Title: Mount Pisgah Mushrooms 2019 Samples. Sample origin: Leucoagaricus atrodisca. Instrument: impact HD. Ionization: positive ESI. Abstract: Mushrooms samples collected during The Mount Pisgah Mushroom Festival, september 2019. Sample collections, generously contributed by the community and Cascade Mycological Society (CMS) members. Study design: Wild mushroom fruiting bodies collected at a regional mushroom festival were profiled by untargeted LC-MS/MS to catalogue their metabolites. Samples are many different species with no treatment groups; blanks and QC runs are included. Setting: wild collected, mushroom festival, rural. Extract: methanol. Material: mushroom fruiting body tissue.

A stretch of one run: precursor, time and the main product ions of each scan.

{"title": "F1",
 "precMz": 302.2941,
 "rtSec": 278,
 "msms": [[302.2932, 100], [284.2835, 14], [106.0588, 6], [88.0461, 6], [144.0678, 4], [102.0629, 4], [70.0366, 3], [254.1902, 3], [285.2833, 3]]}

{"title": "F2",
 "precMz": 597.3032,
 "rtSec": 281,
 "msms": [[337.2643, 100], [338.2667, 28], [263.2241, 11], [154.9871, 10], [98.9564, 6], [261.0258, 6], [245.2145, 4], [317.0447, 4], [109.0064, 3], [173.0011, 3], [123.0168, 3], [81.0401, 3], [311.1263, 3], [134.9823, 3], [321.2325, 3], [123.0549, 3], [136.0346, 3], [163.1303, 3], [135.0963, 3]]}

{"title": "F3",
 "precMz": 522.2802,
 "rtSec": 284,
 "msms": [[337.2639, 100], [338.2672, 26], [173.0010, 16], [350.2591, 15], [154.9886, 15], [263.2229, 12], [98.9568, 10], [88.0112, 8], [95.0577, 7], [106.0235, 5], [245.2106, 4], [109.0759, 4], [81.0408, 4], [121.0761, 3], [339.2700, 3], [351.2626, 3], [161.1112, 3], [135.0934, 3], [123.0918, 3], [163.1276, 3], [147.0942, 3], [264.2245, 2], [149.1114, 2], [97.0734, 2]]}

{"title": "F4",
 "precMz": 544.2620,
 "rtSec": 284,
 "msms": [[457.2260, 100], [337.2633, 47], [544.2607, 37], [439.2163, 27], [458.2319, 23], [207.9797, 23], [338.2685, 17], [194.9843, 17], [120.9421, 14], [473.1975, 10], [377.2590, 8], [440.2162, 7], [189.9700, 7], [459.2393, 5], [176.9701, 5], [109.9961, 4], [161.9714, 4], [474.1951, 4], [359.2469, 3], [378.2608, 3], [455.1840, 2], [93.0415, 2], [81.0412, 2], [282.0182, 2]]}

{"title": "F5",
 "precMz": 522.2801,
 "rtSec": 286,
 "msms": [[337.2640, 100], [184.0543, 46], [338.2674, 31], [173.0008, 14], [350.2583, 13], [154.9890, 12], [98.9563, 12], [95.0579, 11], [88.0110, 10], [106.0250, 7], [263.2244, 7], [177.1444, 5], [161.1111, 4], [109.0738, 4], [185.0554, 4], [133.0796, 4], [351.2639, 3], [67.0220, 3], [339.2693, 3], [147.0937, 3], [81.0393, 3], [123.0912, 3], [245.2144, 2], [107.0595, 2], [119.0602, 2], [135.0935, 2], [121.0781, 2], [520.3356, 2]]}

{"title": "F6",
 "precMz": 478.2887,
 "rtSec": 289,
 "msms": [[337.2633, 100], [338.2681, 26], [306.2681, 17], [154.9883, 6], [95.0580, 6], [307.2715, 6], [263.2234, 4], [172.9996, 4], [98.9569, 4], [339.2704, 4], [109.0749, 4], [133.0790, 3], [216.0437, 3], [81.0401, 3], [107.0585, 3], [83.0562, 2], [79.0254, 2], [123.0925, 2], [147.0939, 2]]}

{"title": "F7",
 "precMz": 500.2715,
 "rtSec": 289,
 "msms": [[457.2270, 100], [337.2632, 30], [458.2309, 28], [439.2178, 19], [194.9853, 10], [377.2589, 8], [500.2712, 8], [338.2662, 7], [440.2189, 7], [120.9417, 5], [145.9733, 4], [473.1988, 4], [459.2361, 4], [176.9733, 3], [189.1420, 2], [121.0771, 2], [378.2530, 2], [271.1932, 2]]}

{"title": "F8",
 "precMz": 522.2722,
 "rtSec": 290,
 "msms": [[184.0539, 100], [520.3375, 22], [104.0806, 17], [461.1985, 9], [502.3248, 7], [337.2642, 7], [185.0544, 6], [338.2658, 4], [86.0691, 4], [167.9587, 3], [462.2029, 3], [263.2234, 3], [258.0947, 2]]}

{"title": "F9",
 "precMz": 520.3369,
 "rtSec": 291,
 "msms": [[184.0542, 100], [104.0803, 25], [520.3368, 16], [185.0573, 7], [124.9751, 6], [86.0675, 5], [502.3258, 4], [337.2645, 3], [258.0961, 3]]}

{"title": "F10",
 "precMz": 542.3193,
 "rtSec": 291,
 "msms": [[483.2437, 100], [484.2470, 34], [104.0798, 28], [146.9585, 21], [542.3174, 17], [337.2639, 15], [86.0671, 6], [485.2480, 4], [338.2667, 4], [184.0555, 3], [439.2148, 3], [105.0828, 2]]}

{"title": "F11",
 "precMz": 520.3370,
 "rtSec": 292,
 "msms": [[184.0542, 100], [104.0802, 27], [520.3339, 15], [185.0582, 8], [124.9757, 7], [86.0676, 5], [337.2629, 4], [502.3269, 3], [258.0963, 3]]}

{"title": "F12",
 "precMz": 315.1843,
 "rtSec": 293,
 "msms": [[187.0933, 100], [213.1102, 17], [199.0934, 16], [315.1838, 16], [171.0596, 12], [227.1264, 9], [188.0976, 9], [145.0419, 7], [157.0430, 7], [147.0596, 6], [209.1143, 5], [131.0625, 5], [172.0645, 4], [133.0780, 3], [173.0764, 3], [269.1774, 3], [159.0976, 3], [185.1115, 3], [227.1650, 2], [171.0949, 2], [201.1084, 2], [200.0976, 2], [167.0654, 2], [214.1132, 2]]}

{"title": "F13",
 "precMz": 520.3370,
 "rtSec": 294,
 "msms": [[184.0547, 100], [104.0803, 27], [520.3305, 14], [337.2660, 12], [124.9770, 6], [185.0550, 5], [502.3243, 4], [258.0956, 3], [86.0680, 3], [105.0835, 2], [237.0954, 2], [140.0459, 2]]}

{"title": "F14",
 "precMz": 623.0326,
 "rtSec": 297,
 "msms": [[623.0325, 100], [540.0030, 96], [477.9846, 39], [558.0147, 32], [455.9829, 22], [393.9619, 20], [475.9892, 20], [415.9655, 15], [413.9690, 13], [331.9427, 10], [541.0035, 10], [351.9510, 9], [289.9306, 7], [457.9764, 7], [353.9485, 7], [291.9279, 5], [269.9243, 5], [333.9391, 5], [478.9798, 4], [125.9663, 4]]}

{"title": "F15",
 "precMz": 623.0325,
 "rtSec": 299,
 "msms": [[623.0317, 100], [540.0036, 92], [477.9874, 36], [558.0157, 31], [393.9645, 22], [475.9892, 19], [455.9816, 16], [413.9722, 13], [415.9660, 10], [351.9500, 9], [331.9453, 9], [541.0068, 8], [289.9312, 6], [353.9461, 5], [457.9793, 4], [329.9485, 4], [290.9154, 4], [395.9586, 4]]}

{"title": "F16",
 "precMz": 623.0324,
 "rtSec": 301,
 "msms": [[623.0331, 100], [540.0041, 98], [477.9844, 35], [558.0147, 30], [393.9645, 24], [475.9904, 22], [455.9818, 19], [413.9716, 15], [415.9680, 13], [331.9435, 11], [541.0045, 8], [351.9526, 7], [289.9307, 7], [457.9795, 6], [353.9452, 4], [478.9823, 4], [373.9594, 4], [290.9175, 4]]}

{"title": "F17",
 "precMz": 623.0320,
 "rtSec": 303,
 "msms": [[623.0322, 100], [540.0037, 79], [477.9856, 32], [558.0161, 27], [393.9646, 20], [475.9893, 19], [455.9823, 15], [413.9713, 11], [541.0071, 9], [415.9683, 9], [331.9445, 9], [351.9503, 7], [457.9782, 6], [289.9304, 5], [478.9871, 4], [290.9187, 4]]}

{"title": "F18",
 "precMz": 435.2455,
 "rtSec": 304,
 "msms": [[337.2644, 100], [98.9568, 79], [154.9883, 77], [263.2226, 38], [338.2672, 34], [95.0576, 34], [81.0406, 31], [109.0749, 23], [245.2120, 22], [173.0003, 17], [133.0782, 14], [135.0936, 13], [147.0946, 11], [93.0421, 11], [121.0766, 11], [119.0598, 10], [123.0902, 9], [137.1101, 8], [107.0571, 8], [163.1269, 8], [149.1102, 7], [105.0433, 6], [175.1276, 6], [83.0568, 5], [189.1446, 5], [96.0607, 5], [151.1247, 5], [97.0729, 4]]}

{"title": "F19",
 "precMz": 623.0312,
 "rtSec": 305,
 "msms": [[623.0315, 100], [540.0038, 84], [477.9844, 29], [558.0163, 22], [455.9826, 18], [475.9911, 18], [393.9632, 17], [415.9660, 12], [413.9698, 11], [541.0049, 10], [331.9438, 9], [351.9508, 7], [457.9766, 5], [289.9318, 5], [291.9258, 5], [353.9507, 4]]}

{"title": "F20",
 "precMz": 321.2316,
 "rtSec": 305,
 "msms": [[179.1238, 100], [123.0557, 47], [265.1661, 24], [321.2315, 24], [109.0380, 12], [137.0724, 9], [180.1268, 9], [135.0570, 8], [149.0752, 6], [95.0576, 5], [303.2231, 4], [193.1403, 4], [81.0416, 3], [121.0775, 3], [107.0594, 3], [266.1681, 3], [219.1521, 3], [119.0595, 3], [279.1841, 3], [124.0602, 2], [187.1318, 2], [247.1563, 2]]}

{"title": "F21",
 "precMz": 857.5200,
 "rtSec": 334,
 "msms": [[283.0061, 100], [857.5265, 24], [575.5011, 21], [284.0121, 12], [576.5027, 8], [577.5063, 8], [285.0082, 4], [415.2181, 3], [597.4818, 2], [203.0382, 2]]}

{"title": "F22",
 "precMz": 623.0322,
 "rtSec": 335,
 "msms": [[623.0318, 100], [540.0043, 87], [477.9847, 34], [558.0139, 26], [393.9639, 19], [475.9912, 17], [455.9834, 17], [413.9687, 12], [415.9650, 11], [331.9438, 10], [351.9510, 8], [541.0067, 8], [457.9798, 7], [289.9302, 5], [373.9565, 5], [269.9237, 5], [353.9507, 5], [395.9631, 4], [125.9666, 4]]}

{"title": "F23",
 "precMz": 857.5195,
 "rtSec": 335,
 "msms": [[283.0058, 100], [857.5198, 20], [575.5026, 15], [284.0125, 6], [577.5032, 6], [597.4844, 6], [576.5111, 5], [285.0111, 4], [203.0339, 3], [239.2238, 2], [598.4859, 2]]}

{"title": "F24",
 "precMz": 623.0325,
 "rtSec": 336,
 "msms": [[623.0322, 100], [540.0043, 93], [477.9841, 38], [558.0153, 29], [393.9641, 22], [475.9900, 22], [455.9828, 18], [413.9691, 15], [331.9442, 13], [415.9652, 12], [541.0091, 10], [457.9789, 8], [351.9525, 7], [289.9316, 6], [333.9410, 5], [269.9235, 4], [478.9861, 4], [290.9138, 4], [291.9250, 4]]}

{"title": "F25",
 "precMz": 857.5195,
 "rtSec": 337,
 "msms": [[283.0067, 100], [857.5217, 28], [575.5015, 17], [576.5015, 8], [284.0095, 7], [597.4899, 5], [577.5118, 3], [285.0142, 3], [598.4876, 2], [804.5668, 2], [264.9942, 2]]}

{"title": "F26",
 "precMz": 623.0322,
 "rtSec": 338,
 "msms": [[540.0038, 100], [623.0314, 99], [477.9861, 38], [558.0153, 29], [393.9632, 20], [475.9880, 17], [455.9815, 17], [413.9713, 13], [415.9656, 13], [331.9447, 10], [351.9499, 9], [541.0074, 8], [289.9322, 7], [269.9224, 5], [457.9797, 5], [478.9852, 5], [329.9478, 5], [353.9484, 4], [373.9575, 4], [333.9438, 4]]}

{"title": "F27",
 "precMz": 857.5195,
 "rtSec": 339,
 "msms": [[283.0071, 100], [857.5225, 20], [575.5013, 18], [284.0139, 5], [576.5073, 5], [597.4844, 5], [577.5056, 5], [598.4883, 3], [184.0540, 2]]}

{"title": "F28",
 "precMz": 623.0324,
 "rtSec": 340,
 "msms": [[623.0325, 100], [540.0046, 91], [477.9850, 38], [558.0145, 30], [475.9888, 19], [393.9633, 18], [455.9811, 17], [415.9668, 13], [413.9703, 12], [541.0077, 8], [331.9435, 8], [457.9784, 8], [351.9507, 8], [269.9225, 5], [289.9315, 5], [559.0136, 4], [353.9486, 4]]}

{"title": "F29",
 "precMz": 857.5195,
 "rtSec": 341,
 "msms": [[283.0069, 100], [857.5200, 24], [575.5013, 13], [576.5090, 7], [284.0085, 7], [597.4846, 5], [264.9953, 3], [599.4910, 2]]}

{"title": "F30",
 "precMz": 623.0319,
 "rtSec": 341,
 "msms": [[623.0313, 100], [540.0040, 84], [477.9870, 32], [558.0153, 29], [475.9913, 18], [393.9643, 18], [455.9829, 15], [415.9665, 12], [331.9442, 11], [413.9711, 11], [541.0073, 10], [351.9508, 8], [457.9783, 5], [395.9613, 5], [291.9249, 4], [289.9307, 4], [353.9495, 4]]}
